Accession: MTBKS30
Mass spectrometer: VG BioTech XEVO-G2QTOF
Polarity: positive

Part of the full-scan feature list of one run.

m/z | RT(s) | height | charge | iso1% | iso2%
224.164 | 228 | 4.5e3 | 1 | 16 | -
93.068 | 228 | 3.9e2 | - | - | -
91.055 | 228 | 9.2e1 | - | - | -
125.116 | 229 | 7.9e1 | - | - | -
585.201 | 232 | 7.5e1 | - | - | -
648.212 | 233 | 5.5e3 | 1 | 39 | -
630.201 | 233 | 2.5e3 | 1 | 33 | -
509.179 | 233 | 1.3e3 | 1 | 31 | -
463.189 | 233 | 6.3e1 | - | - | -
171.081 | 233 | 4.8e1 | - | - | -
287.056 | 247 | 2.1e4 | - | - | -
449.110 | 247 | 5.9e3 | - | - | -
153.017 | 247 | 3.7e2 | - | - | -
135.045 | 247 | 9.2e1 | - | - | -
290.062 | 248 | 3.6e1 | - | - | -
648.212 | 265 | 1.2e3 | - | - | -
273.071 | 269 | 8.0e1 | - | - | -
271.060 | 269 | 4.1e3 | - | - | -
435.112 | 269 | 1.1e2 | - | - | -
153.021 | 270 | 4.9e1 | - | - | -
301.071 | 275 | 2.6e3 | - | - | -
303.078 | 276 | 1.2e2 | - | - | -
287.046 | 276 | 6.5e1 | - | - | -
464.115 | 277 | 1.0e2 | - | - | -
493.182 | 279 | 3.3e2 | - | - | -
483.198 | 279 | 8.2e1 | - | - | -
493.194 | 279 | 2.5e2 | 1 | 34 | -
122.025 | 279 | 2.4e2 | - | - | -
614.208 | 279 | 2.3e2 | - | - | -
475.167 | 279 | 7.0e1 | - | - | -
632.216 | 279 | 3.5e3 | 1 | 36 | 17
465.186 | 279 | 1.2e2 | - | - | -
475.183 | 280 | 8.0e1 | - | - | -
527.187 | 287 | 4.3e2 | 1 | 33 | -
481.180 | 287 | 1.9e2 | - | - | -
630.202 | 287 | 8.0e1 | 1 | 61 | -
482.191 | 287 | 6.2e1 | - | - | -
648.211 | 287 | 3.9e3 | 1 | 35 | 12
122.026 | 287 | 3.5e2 | - | - | -
630.213 | 287 | 9.2e1 | - | - | -
